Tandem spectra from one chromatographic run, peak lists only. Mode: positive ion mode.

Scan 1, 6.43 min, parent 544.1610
mz = np.array([111.058, 201.127, 289.870, 291.971, 292.981, 293.991, 305.988, 334.018, 350.087, 352.087, 374.089, 376.066, 377.076, 378.065, 392.098, 393.101, 434.109, 435.116, 442.119, 483.140, 484.142, 485.144])
intensity = np.array([6, 3, 3, 4, 16, 5, 5, 6, 7, 4, 9, 58, 11, 8, 100, 13, 13, 3, 5, 7, 10, 3])

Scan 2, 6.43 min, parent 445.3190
mz = np.array([91.057, 93.073, 95.089, 105.074, 107.090, 119.089, 131.091, 133.105, 143.090, 145.106, 147.121, 155.089, 157.105, 159.120, 169.107, 171.120, 181.108, 183.121, 185.136, 195.123, 197.139, 209.139])
intensity = np.array([78, 71, 36, 100, 31, 55, 53, 43, 48, 79, 30, 40, 39, 50, 36, 61, 28, 50, 37, 60, 36, 30])

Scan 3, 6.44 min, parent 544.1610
mz = np.array([111.060, 183.990, 266.975, 292.098, 292.976, 293.169, 300.190, 305.993, 319.997, 334.054, 350.100, 374.089, 376.070, 377.066, 378.073, 392.100, 393.094, 394.087, 434.115, 446.104, 484.136, 485.144])
intensity = np.array([6, 5, 6, 6, 8, 4, 4, 14, 4, 6, 5, 11, 65, 14, 10, 100, 21, 14, 12, 5, 12, 8])

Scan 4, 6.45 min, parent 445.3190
mz = np.array([91.058, 93.074, 95.090, 105.072, 117.073, 119.090, 121.103, 131.090, 133.105, 143.089, 145.105, 147.120, 155.090, 157.104, 159.121, 169.106, 171.117, 183.122, 185.135, 195.123, 209.138, 211.155])
intensity = np.array([63, 52, 33, 100, 61, 62, 31, 69, 48, 50, 74, 36, 36, 46, 29, 50, 30, 59, 54, 37, 49, 35])

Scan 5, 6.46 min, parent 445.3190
mz = np.array([79.058, 91.057, 93.073, 95.090, 105.072, 117.076, 119.089, 131.087, 133.105, 143.092, 145.104, 147.120, 155.091, 157.108, 159.121, 169.106, 171.124, 183.123, 195.123, 197.137, 199.154, 207.121])
intensity = np.array([41, 85, 52, 42, 94, 38, 79, 51, 51, 74, 100, 39, 51, 42, 47, 65, 70, 67, 43, 58, 43, 43])

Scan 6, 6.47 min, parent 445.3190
mz = np.array([79.057, 91.058, 93.073, 105.073, 107.088, 117.073, 119.088, 129.077, 131.088, 133.105, 143.090, 145.105, 147.121, 155.091, 157.106, 159.121, 169.103, 183.122, 185.139, 195.121, 197.137, 209.135])
intensity = np.array([22, 57, 63, 54, 33, 45, 41, 35, 39, 26, 52, 100, 37, 32, 45, 34, 26, 34, 28, 44, 27, 39])

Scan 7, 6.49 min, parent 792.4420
mz = np.array([70.068, 84.048, 86.101, 102.058, 115.089, 136.080, 148.116, 176.111, 190.128, 191.130, 193.139, 217.136, 218.126, 226.124, 249.166, 254.253, 286.157, 287.153, 346.186, 389.187, 398.209, 620.316])
intensity = np.array([10, 15, 11, 14, 19, 27, 61, 13, 100, 9, 16, 7, 10, 25, 12, 11, 5, 5, 5, 5, 5, 8])

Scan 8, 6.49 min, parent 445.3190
mz = np.array([91.057, 93.073, 105.074, 107.089, 117.073, 119.088, 131.089, 133.105, 141.072, 143.087, 145.103, 157.105, 159.122, 169.105, 171.121, 183.122, 185.138, 195.123, 197.138, 207.123, 209.136, 223.156])
intensity = np.array([71, 74, 74, 49, 38, 40, 71, 52, 32, 82, 100, 54, 50, 41, 35, 45, 42, 42, 41, 30, 31, 33])

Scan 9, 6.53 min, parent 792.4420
mz = np.array([115.090, 136.079, 148.116, 149.118, 176.111, 190.127, 191.131, 193.138, 218.124, 226.124, 247.114, 249.163, 254.253, 286.165, 304.175, 322.183, 328.207, 344.167, 370.219, 389.190, 523.267, 620.314])
intensity = np.array([7, 25, 58, 6, 11, 100, 12, 10, 7, 24, 6, 7, 8, 5, 4, 4, 4, 5, 4, 5, 4, 6])

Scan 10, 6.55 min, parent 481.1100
mz = np.array([169.976, 209.117, 220.988, 222.949, 250.945, 251.954, 252.959, 291.973, 292.980, 293.984, 294.981, 305.989, 306.991, 307.987, 320.005, 334.021, 348.074, 376.068, 377.070, 378.065, 389.099, 394.080])
intensity = np.array([3, 2, 3, 2, 2, 4, 9, 9, 35, 14, 5, 24, 3, 3, 6, 6, 2, 100, 21, 12, 2, 4])

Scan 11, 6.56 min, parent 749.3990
mz = np.array([79.059, 91.058, 93.073, 105.073, 119.087, 131.087, 133.108, 145.107, 147.123, 155.090, 171.124, 203.056, 211.147, 243.053, 301.061, 303.076, 304.081, 305.084, 469.316, 470.317, 471.339, 749.400])
intensity = np.array([3, 2, 1, 3, 2, 2, 3, 1, 1, 1, 1, 1, 2, 3, 11, 100, 8, 1, 8, 4, 1, 13])

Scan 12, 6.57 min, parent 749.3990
mz = np.array([93.073, 105.074, 117.076, 131.093, 133.099, 143.094, 145.108, 147.126, 171.120, 203.059, 243.053, 285.068, 301.059, 302.062, 303.076, 304.078, 305.079, 469.315, 470.322, 471.332, 514.412, 749.397])
intensity = np.array([1, 2, 1, 2, 1, 2, 3, 2, 2, 2, 3, 2, 14, 2, 100, 8, 1, 12, 3, 2, 1, 17])

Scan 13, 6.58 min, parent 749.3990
mz = np.array([79.054, 91.056, 93.077, 95.089, 105.073, 116.070, 119.089, 131.090, 133.107, 145.108, 147.119, 159.124, 168.136, 181.102, 301.063, 303.077, 304.078, 305.083, 469.313, 470.317, 471.324, 749.405])
intensity = np.array([2, 3, 2, 4, 2, 1, 3, 2, 3, 3, 1, 2, 1, 1, 12, 100, 9, 2, 10, 2, 2, 13])

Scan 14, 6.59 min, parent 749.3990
mz = np.array([93.079, 105.073, 107.086, 131.091, 157.110, 171.122, 197.140, 203.058, 236.156, 243.056, 285.164, 301.056, 301.072, 303.076, 304.081, 305.073, 469.325, 470.318, 471.328, 487.332, 692.400, 749.400])
intensity = np.array([1, 5, 2, 1, 2, 2, 2, 2, 2, 3, 1, 6, 2, 100, 10, 2, 8, 3, 2, 1, 1, 10])

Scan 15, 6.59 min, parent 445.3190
mz = np.array([91.058, 93.073, 95.089, 105.074, 107.090, 117.071, 119.089, 121.104, 131.090, 133.105, 143.091, 145.106, 147.122, 155.089, 157.106, 159.121, 169.106, 171.122, 183.121, 185.139, 195.122, 237.169])
intensity = np.array([51, 56, 44, 100, 70, 43, 87, 37, 90, 64, 75, 88, 60, 74, 49, 49, 35, 34, 53, 46, 39, 36])

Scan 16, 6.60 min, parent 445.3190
mz = np.array([91.057, 93.073, 105.073, 107.089, 117.073, 119.090, 131.088, 133.106, 143.090, 145.106, 147.122, 157.106, 159.124, 169.104, 171.122, 181.106, 183.121, 185.137, 195.121, 197.139, 209.137, 237.171])
intensity = np.array([65, 55, 100, 52, 47, 54, 52, 35, 74, 75, 34, 69, 29, 37, 62, 29, 34, 29, 35, 44, 36, 29])

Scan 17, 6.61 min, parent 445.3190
mz = np.array([91.057, 93.074, 95.089, 105.074, 107.089, 119.090, 121.103, 129.073, 131.090, 133.106, 143.090, 145.104, 155.091, 157.102, 159.123, 169.106, 171.122, 181.107, 183.123, 195.122, 197.138, 237.170])
intensity = np.array([76, 61, 32, 100, 39, 74, 27, 25, 54, 61, 46, 76, 29, 45, 39, 29, 42, 31, 45, 40, 39, 26])

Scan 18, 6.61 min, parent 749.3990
mz = np.array([81.074, 107.088, 131.090, 133.105, 139.085, 145.106, 159.088, 173.139, 201.128, 301.060, 303.077, 304.080, 337.154, 375.219, 391.089, 421.242, 440.016, 469.315, 471.340, 514.421, 530.090, 704.486])
intensity = np.array([3, 11, 4, 6, 3, 7, 3, 5, 3, 17, 100, 13, 7, 4, 3, 3, 5, 9, 5, 4, 4, 4])

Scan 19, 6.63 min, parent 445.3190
mz = np.array([91.058, 93.074, 95.088, 105.073, 107.090, 109.103, 117.073, 119.090, 131.091, 133.105, 143.089, 145.104, 155.087, 157.106, 159.120, 169.107, 171.122, 181.106, 183.120, 185.138, 195.124, 197.141])
intensity = np.array([68, 55, 47, 100, 51, 33, 36, 51, 65, 65, 64, 89, 57, 48, 32, 41, 46, 36, 43, 38, 27, 33])

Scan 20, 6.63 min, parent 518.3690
mz = np.array([86.102, 137.071, 138.079, 141.109, 144.023, 157.110, 159.123, 185.169, 248.115, 249.094, 249.163, 291.979, 292.985, 305.990, 376.070, 376.273, 377.085, 379.071, 404.298, 420.094, 500.355, 518.367])
intensity = np.array([5, 33, 3, 1, 2, 2, 2, 1, 4, 2, 2, 2, 1, 2, 7, 2, 2, 1, 2, 2, 3, 100])

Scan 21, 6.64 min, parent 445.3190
mz = np.array([91.058, 93.075, 95.090, 105.074, 107.088, 117.071, 119.090, 131.089, 133.106, 143.089, 145.106, 147.117, 155.091, 157.104, 159.120, 169.107, 181.104, 183.119, 185.138, 195.121, 209.137, 237.175])
intensity = np.array([56, 63, 42, 100, 47, 39, 71, 70, 37, 62, 88, 49, 36, 32, 43, 60, 34, 70, 42, 37, 36, 29])

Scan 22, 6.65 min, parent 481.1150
mz = np.array([141.983, 169.978, 171.932, 220.990, 222.951, 250.946, 251.953, 252.962, 253.958, 291.973, 292.980, 293.989, 294.981, 305.989, 306.996, 320.009, 334.020, 376.068, 377.070, 378.065, 394.077, 417.097])
intensity = np.array([2, 3, 2, 4, 2, 3, 3, 7, 2, 11, 30, 6, 4, 17, 4, 5, 5, 100, 18, 13, 3, 3])

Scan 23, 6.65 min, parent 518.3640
mz = np.array([84.050, 86.097, 107.092, 120.088, 125.023, 137.072, 139.006, 183.117, 199.183, 224.972, 227.186, 292.979, 293.989, 301.038, 303.100, 306.989, 353.217, 376.068, 390.100, 404.281, 500.357, 518.367])
intensity = np.array([4, 7, 2, 2, 3, 50, 3, 3, 3, 4, 3, 2, 3, 2, 2, 2, 2, 9, 3, 3, 3, 100])

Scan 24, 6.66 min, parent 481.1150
mz = np.array([88.956, 169.979, 220.990, 235.953, 250.941, 251.955, 252.964, 264.985, 291.975, 292.982, 293.985, 305.990, 306.990, 320.003, 333.997, 334.020, 348.071, 376.068, 377.074, 378.062, 394.086, 417.100])
intensity = np.array([2, 4, 4, 2, 4, 3, 7, 3, 7, 31, 10, 18, 3, 4, 2, 4, 3, 100, 20, 12, 3, 2])

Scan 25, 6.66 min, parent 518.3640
mz = np.array([84.049, 86.099, 102.055, 121.106, 124.015, 137.073, 145.074, 155.119, 183.128, 185.170, 197.145, 199.191, 201.130, 274.249, 292.980, 307.998, 325.119, 376.070, 384.200, 476.320, 500.361, 518.367])
intensity = np.array([4, 12, 2, 4, 3, 43, 3, 3, 3, 3, 3, 7, 8, 3, 3, 3, 4, 10, 4, 3, 6, 100])

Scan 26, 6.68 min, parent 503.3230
mz = np.array([77.039, 79.059, 86.098, 131.094, 143.089, 157.107, 183.115, 190.105, 190.134, 197.132, 252.176, 266.181, 298.188, 310.214, 324.220, 332.250, 390.085, 392.276, 397.143, 416.070, 425.821, 503.325])
intensity = np.array([3, 4, 9, 7, 4, 3, 5, 3, 15, 4, 5, 6, 3, 4, 4, 4, 4, 4, 4, 6, 15, 100])

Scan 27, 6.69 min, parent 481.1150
mz = np.array([93.072, 169.977, 184.120, 213.024, 220.007, 251.954, 252.962, 264.979, 291.973, 292.982, 293.984, 294.980, 305.991, 306.978, 307.005, 309.062, 334.017, 348.072, 374.273, 376.069, 377.073, 378.064])
intensity = np.array([2, 4, 2, 3, 2, 4, 5, 3, 11, 32, 14, 3, 20, 3, 2, 2, 5, 4, 2, 100, 17, 12])

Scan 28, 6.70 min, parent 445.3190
mz = np.array([91.059, 93.072, 95.089, 105.074, 107.090, 117.072, 119.089, 129.074, 131.088, 133.106, 143.088, 145.105, 147.119, 155.090, 157.107, 159.122, 169.108, 171.120, 181.105, 183.121, 185.138, 195.122])
intensity = np.array([66, 66, 37, 83, 37, 30, 65, 38, 58, 63, 88, 100, 35, 33, 29, 43, 43, 39, 40, 44, 36, 51])

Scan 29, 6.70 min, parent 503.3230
mz = np.array([97.989, 105.075, 119.082, 154.080, 159.124, 171.013, 181.108, 186.043, 197.137, 209.789, 211.148, 211.174, 249.130, 305.885, 364.331, 389.265, 390.090, 455.981, 460.299, 460.342, 485.311, 503.321])
intensity = np.array([4, 23, 7, 4, 8, 5, 6, 12, 8, 7, 8, 8, 7, 4, 7, 5, 7, 7, 4, 5, 12, 100])

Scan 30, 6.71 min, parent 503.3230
mz = np.array([107.089, 122.103, 135.097, 145.098, 148.007, 157.137, 190.123, 195.111, 201.132, 243.146, 247.154, 247.260, 261.205, 292.991, 349.240, 350.076, 379.238, 387.779, 405.791, 416.206, 462.190, 503.323])
intensity = np.array([18, 11, 11, 10, 14, 12, 9, 11, 10, 23, 12, 10, 16, 11, 10, 11, 10, 11, 12, 11, 13, 100])

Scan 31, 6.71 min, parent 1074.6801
mz = np.array([391.276, 463.254, 594.363, 595.351, 687.473, 707.445, 708.449, 733.503, 742.517, 758.504, 759.527, 830.500, 831.491, 832.494, 848.503, 849.509, 961.600, 962.609, 1002.694, 1046.684, 1074.686])
intensity = np.array([1, 1, 2, 1, 1, 4, 1, 1, 1, 1, 1, 4, 1, 1, 1, 1, 3, 1, 1, 1, 100])

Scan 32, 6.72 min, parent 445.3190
mz = np.array([79.057, 91.057, 93.073, 95.089, 105.074, 117.072, 119.090, 131.089, 133.105, 143.091, 145.106, 147.122, 155.090, 157.104, 169.107, 171.123, 181.106, 183.122, 185.138, 195.124, 197.140, 199.154])
intensity = np.array([25, 63, 60, 44, 100, 30, 71, 62, 39, 45, 75, 29, 31, 33, 27, 26, 35, 25, 25, 29, 28, 25])

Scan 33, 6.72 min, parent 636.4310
mz = np.array([86.100, 152.039, 154.090, 178.125, 212.055, 267.176, 281.218, 283.121, 325.140, 364.253, 376.062, 392.250, 410.259, 411.262, 438.184, 477.340, 492.053, 505.334, 523.345, 524.338, 524.369, 636.435])
intensity = np.array([4, 3, 7, 3, 4, 31, 3, 5, 4, 18, 3, 26, 100, 14, 3, 3, 4, 4, 50, 11, 3, 60])

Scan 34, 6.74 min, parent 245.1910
mz = np.array([83.061, 103.054, 104.056, 106.072, 107.053, 107.062, 112.028, 118.961, 121.099, 124.091, 148.092, 148.121, 148.922, 165.127, 166.064, 181.098, 187.155, 191.003, 203.089, 212.045, 219.121, 231.103])
intensity = np.array([9, 15, 9, 7, 8, 7, 9, 13, 12, 100, 9, 8, 7, 9, 7, 12, 15, 13, 7, 9, 41, 15])

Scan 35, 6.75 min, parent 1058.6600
mz = np.array([391.272, 463.262, 481.283, 594.358, 671.448, 707.443, 708.444, 716.474, 742.486, 743.486, 814.469, 815.462, 816.480, 832.488, 945.571, 946.568, 947.565, 986.675, 987.679, 1030.664, 1032.709, 1058.654])
intensity = np.array([1, 2, 1, 2, 1, 5, 2, 1, 2, 1, 6, 1, 1, 1, 5, 2, 1, 1, 1, 1, 1, 100])

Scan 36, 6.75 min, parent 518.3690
mz = np.array([72.085, 84.046, 86.100, 102.058, 130.053, 137.073, 138.078, 183.120, 199.185, 201.128, 214.149, 223.172, 227.177, 249.087, 271.129, 324.240, 325.179, 404.289, 474.142, 500.348, 501.364, 518.367])
intensity = np.array([2, 3, 9, 2, 1, 33, 2, 2, 4, 3, 1, 2, 2, 2, 1, 1, 1, 1, 1, 2, 1, 100])

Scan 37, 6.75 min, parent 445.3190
mz = np.array([91.058, 93.075, 95.090, 105.075, 107.089, 117.072, 119.089, 129.074, 131.090, 133.106, 143.087, 145.106, 155.088, 157.106, 159.121, 169.105, 171.120, 183.122, 195.122, 197.137, 209.139, 249.171])
intensity = np.array([68, 63, 32, 87, 42, 39, 61, 36, 76, 60, 100, 65, 36, 40, 33, 54, 41, 31, 48, 32, 41, 29])

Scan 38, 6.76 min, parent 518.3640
mz = np.array([84.049, 86.100, 93.076, 95.090, 107.090, 119.088, 137.073, 147.059, 177.169, 197.130, 199.186, 201.128, 205.163, 227.180, 240.202, 306.212, 352.216, 404.283, 405.286, 500.325, 500.356, 518.366])
intensity = np.array([3, 18, 2, 2, 3, 2, 37, 2, 3, 2, 4, 7, 2, 2, 2, 2, 3, 4, 2, 3, 2, 100])

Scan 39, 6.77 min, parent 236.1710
mz = np.array([79.061, 94.068, 105.075, 106.069, 107.076, 108.084, 120.084, 121.093, 122.100, 123.103, 132.085, 134.098, 136.115, 145.095, 146.102, 150.094, 150.131, 160.117, 164.112, 178.126, 192.142, 194.161])
intensity = np.array([3, 3, 4, 15, 22, 8, 5, 3, 100, 9, 5, 3, 4, 3, 7, 3, 13, 3, 3, 8, 5, 3])

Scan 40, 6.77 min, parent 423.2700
mz = np.array([133.055, 147.108, 188.107, 192.144, 200.143, 214.124, 218.163, 239.158, 258.144, 263.157, 264.161, 291.193, 293.167, 308.192, 319.189, 321.201, 377.070, 379.244, 379.291, 380.250, 405.260, 406.265])
intensity = np.array([4, 6, 7, 13, 4, 3, 16, 5, 4, 46, 5, 7, 32, 28, 11, 3, 6, 92, 4, 21, 100, 22])

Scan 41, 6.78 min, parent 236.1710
mz = np.array([106.069, 107.077, 108.083, 120.085, 121.092, 122.100, 123.104, 130.070, 131.076, 132.086, 134.099, 135.107, 136.116, 146.102, 147.106, 150.133, 160.118, 164.111, 176.148, 178.128, 192.145, 194.159])
intensity = np.array([14, 32, 6, 4, 5, 100, 10, 3, 3, 3, 3, 5, 6, 7, 2, 13, 3, 2, 3, 5, 3, 3])

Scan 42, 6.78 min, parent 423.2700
mz = np.array([149.126, 172.120, 192.143, 214.124, 218.158, 258.149, 263.159, 264.163, 291.194, 293.170, 294.169, 308.192, 309.194, 319.185, 334.206, 335.210, 379.242, 380.244, 381.248, 405.258, 406.259, 407.265])
intensity = np.array([8, 3, 19, 8, 19, 5, 44, 8, 4, 36, 6, 28, 6, 6, 12, 4, 98, 22, 4, 100, 22, 3])

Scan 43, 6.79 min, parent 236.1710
mz = np.array([94.070, 105.073, 106.069, 107.077, 108.082, 121.093, 122.100, 123.103, 131.076, 134.101, 135.108, 136.116, 146.101, 147.107, 150.133, 151.138, 160.118, 161.120, 176.149, 178.128, 192.142, 194.162])
intensity = np.array([3, 3, 22, 35, 7, 4, 100, 12, 3, 3, 3, 5, 7, 2, 12, 3, 5, 2, 2, 5, 3, 5])

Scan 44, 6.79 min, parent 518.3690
mz = np.array([72.085, 84.048, 86.100, 102.059, 137.074, 138.102, 147.123, 154.160, 199.186, 201.133, 205.163, 223.179, 227.182, 229.127, 343.216, 352.217, 404.288, 419.276, 441.308, 500.351, 501.354, 518.365])
intensity = np.array([5, 11, 20, 3, 49, 3, 3, 2, 9, 6, 3, 3, 3, 3, 3, 3, 4, 3, 2, 3, 3, 100])

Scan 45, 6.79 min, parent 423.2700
mz = np.array([186.091, 190.128, 192.145, 214.125, 218.161, 219.162, 232.081, 238.152, 263.159, 291.191, 293.168, 294.171, 308.193, 309.201, 334.210, 335.218, 336.213, 379.243, 380.247, 405.260, 406.261, 407.957])
intensity = np.array([4, 3, 9, 6, 12, 3, 3, 3, 46, 3, 19, 4, 22, 6, 8, 7, 3, 98, 17, 100, 23, 3])

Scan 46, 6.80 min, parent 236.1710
mz = np.array([91.058, 105.074, 106.068, 107.077, 108.083, 120.084, 121.092, 122.100, 123.104, 132.085, 134.099, 135.106, 136.116, 146.102, 147.105, 148.118, 149.121, 150.131, 160.118, 178.127, 192.142, 194.162])
intensity = np.array([2, 2, 17, 25, 8, 3, 3, 100, 9, 3, 4, 3, 4, 5, 2, 3, 3, 13, 4, 7, 2, 2])

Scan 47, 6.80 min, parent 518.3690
mz = np.array([84.049, 86.099, 87.103, 91.057, 95.091, 99.083, 102.058, 130.055, 132.107, 137.072, 185.166, 199.187, 201.131, 223.179, 227.185, 296.204, 328.230, 352.216, 404.271, 431.094, 500.355, 518.367])
intensity = np.array([6, 26, 3, 4, 3, 2, 8, 3, 5, 57, 3, 6, 8, 3, 8, 4, 3, 3, 3, 3, 4, 100])

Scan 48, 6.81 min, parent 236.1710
mz = np.array([91.059, 94.071, 105.074, 106.070, 107.076, 108.083, 121.094, 122.100, 123.105, 131.077, 132.086, 134.102, 135.106, 136.118, 146.100, 147.108, 149.123, 150.131, 160.114, 178.128, 192.146, 194.160])
intensity = np.array([3, 2, 3, 12, 19, 6, 2, 100, 11, 3, 3, 3, 3, 3, 5, 2, 3, 12, 3, 5, 3, 2])

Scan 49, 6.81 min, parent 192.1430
mz = np.array([79.059, 91.058, 106.068, 107.052, 107.069, 107.079, 108.084, 117.071, 118.067, 119.074, 120.085, 121.090, 122.101, 134.102, 135.099, 144.091, 148.117, 149.126, 151.055, 153.071, 158.100, 159.112])
intensity = np.array([6, 21, 34, 12, 7, 14, 10, 9, 10, 17, 74, 42, 18, 100, 11, 7, 20, 5, 10, 6, 7, 6])

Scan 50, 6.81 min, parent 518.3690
mz = np.array([84.048, 84.084, 86.099, 95.089, 102.059, 137.073, 138.072, 138.089, 140.148, 154.165, 156.106, 170.125, 199.185, 201.129, 227.181, 229.130, 267.255, 296.194, 308.230, 354.240, 404.287, 518.367])
intensity = np.array([13, 4, 44, 8, 7, 54, 6, 5, 4, 4, 4, 4, 16, 17, 8, 5, 5, 6, 4, 6, 6, 100])

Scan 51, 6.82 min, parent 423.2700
mz = np.array([147.107, 149.135, 192.140, 212.106, 215.132, 218.157, 240.169, 258.152, 263.160, 264.165, 293.170, 294.168, 308.193, 333.208, 334.022, 334.212, 353.198, 379.241, 380.245, 389.461, 405.260, 406.268])
intensity = np.array([4, 4, 8, 6, 4, 18, 6, 8, 27, 7, 11, 14, 16, 6, 4, 11, 7, 75, 10, 4, 100, 23])

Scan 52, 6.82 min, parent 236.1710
mz = np.array([106.068, 107.076, 108.081, 120.084, 121.091, 122.101, 123.105, 131.077, 132.083, 134.100, 135.113, 136.117, 146.100, 147.109, 150.132, 160.117, 164.112, 176.149, 178.128, 192.138, 194.162, 236.172])
intensity = np.array([20, 31, 5, 8, 5, 100, 14, 5, 3, 5, 3, 4, 7, 3, 16, 5, 3, 4, 4, 5, 4, 3])

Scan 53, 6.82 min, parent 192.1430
mz = np.array([77.043, 91.058, 106.067, 107.055, 107.077, 108.087, 118.070, 119.074, 120.084, 121.091, 122.100, 132.084, 134.100, 135.048, 135.104, 148.117, 149.118, 158.105, 165.075, 174.134, 178.082, 189.075])
intensity = np.array([11, 9, 34, 13, 15, 10, 24, 10, 78, 32, 15, 13, 100, 8, 15, 22, 10, 16, 13, 6, 16, 9])

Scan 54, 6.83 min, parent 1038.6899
mz = np.array([86.101, 199.186, 201.130, 207.179, 227.182, 229.126, 245.192, 296.203, 308.233, 326.243, 328.195, 336.224, 342.211, 354.236, 395.272, 441.280, 449.310, 467.319, 468.326, 554.363, 580.409, 685.461])
intensity = np.array([29, 48, 37, 13, 74, 24, 28, 12, 13, 30, 48, 45, 37, 100, 20, 57, 21, 54, 18, 13, 19, 37])

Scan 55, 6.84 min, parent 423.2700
mz = np.array([133.053, 176.152, 180.148, 186.091, 192.143, 194.156, 215.132, 218.161, 263.162, 293.171, 294.170, 299.893, 302.338, 308.196, 309.192, 310.068, 360.079, 379.242, 380.238, 389.205, 405.264, 406.265])
intensity = np.array([10, 10, 6, 11, 19, 8, 8, 28, 73, 28, 15, 7, 7, 23, 9, 6, 8, 85, 17, 6, 100, 14])

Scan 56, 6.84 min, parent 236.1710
mz = np.array([105.074, 106.071, 107.077, 108.069, 108.085, 120.084, 122.100, 124.111, 130.073, 131.075, 135.107, 136.120, 145.087, 146.103, 149.117, 149.125, 150.132, 161.117, 162.101, 164.116, 178.126, 192.144])
intensity = np.array([3, 12, 34, 3, 5, 3, 100, 4, 6, 4, 10, 3, 3, 6, 4, 4, 16, 3, 3, 3, 6, 5])

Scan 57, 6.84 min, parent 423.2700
mz = np.array([142.096, 143.091, 145.103, 155.100, 158.098, 218.158, 258.151, 263.161, 287.929, 293.167, 295.189, 309.197, 333.208, 334.203, 379.239, 380.236, 380.263, 387.240, 392.099, 405.259, 406.262, 407.262])
intensity = np.array([8, 8, 9, 9, 10, 32, 8, 14, 10, 31, 11, 8, 8, 8, 40, 15, 29, 14, 13, 100, 23, 18])

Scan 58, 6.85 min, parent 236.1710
mz = np.array([105.076, 106.071, 107.077, 108.081, 120.079, 121.090, 122.100, 123.103, 131.078, 132.087, 133.097, 134.102, 135.106, 136.077, 136.115, 146.101, 147.107, 150.132, 164.108, 178.127, 194.162, 218.177])
intensity = np.array([4, 18, 25, 6, 5, 4, 100, 9, 4, 4, 3, 4, 4, 3, 4, 8, 5, 13, 3, 5, 4, 4])

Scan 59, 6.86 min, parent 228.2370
mz = np.array([71.089, 72.051, 73.047, 77.041, 79.058, 91.061, 95.087, 100.081, 100.936, 102.096, 105.073, 107.060, 116.113, 130.126, 130.902, 140.050, 145.075, 154.080, 174.099, 192.155, 202.090, 228.236])
intensity = np.array([9, 19, 7, 6, 10, 14, 8, 25, 7, 32, 8, 11, 37, 29, 9, 8, 7, 7, 7, 7, 7, 100])

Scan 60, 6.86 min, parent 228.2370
mz = np.array([72.048, 83.093, 85.103, 91.054, 93.075, 100.076, 101.966, 102.095, 107.065, 115.058, 116.107, 127.057, 130.126, 131.131, 144.147, 154.066, 155.087, 170.152, 172.181, 188.074, 203.047, 228.237])
intensity = np.array([15, 4, 5, 18, 13, 14, 4, 16, 8, 11, 24, 4, 19, 11, 5, 5, 11, 4, 4, 4, 6, 100])

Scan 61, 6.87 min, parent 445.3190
mz = np.array([91.058, 93.073, 95.089, 105.074, 107.089, 119.089, 131.090, 133.106, 143.090, 145.107, 147.122, 155.090, 157.108, 159.122, 169.106, 171.121, 181.106, 182.115, 183.120, 185.138, 195.122, 197.138])
intensity = np.array([67, 74, 74, 99, 52, 78, 100, 54, 97, 100, 42, 49, 56, 55, 60, 70, 46, 38, 41, 50, 48, 44])

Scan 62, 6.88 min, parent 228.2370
mz = np.array([56.947, 72.047, 73.015, 81.072, 91.057, 93.075, 94.067, 100.076, 100.962, 101.088, 101.959, 102.095, 116.111, 130.122, 147.004, 156.096, 161.140, 165.074, 170.115, 172.077, 183.123, 228.239])
intensity = np.array([5, 11, 4, 7, 6, 4, 5, 12, 11, 9, 5, 22, 26, 7, 6, 4, 4, 15, 4, 4, 5, 100])

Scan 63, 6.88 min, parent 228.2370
mz = np.array([71.046, 72.047, 79.057, 83.093, 86.119, 87.073, 95.091, 96.091, 100.079, 102.092, 109.105, 114.090, 115.061, 116.110, 117.058, 117.117, 130.126, 156.099, 170.097, 188.092, 213.074, 228.239])
intensity = np.array([9, 15, 8, 10, 3, 3, 4, 4, 17, 11, 3, 7, 4, 19, 4, 6, 8, 4, 6, 4, 8, 100])
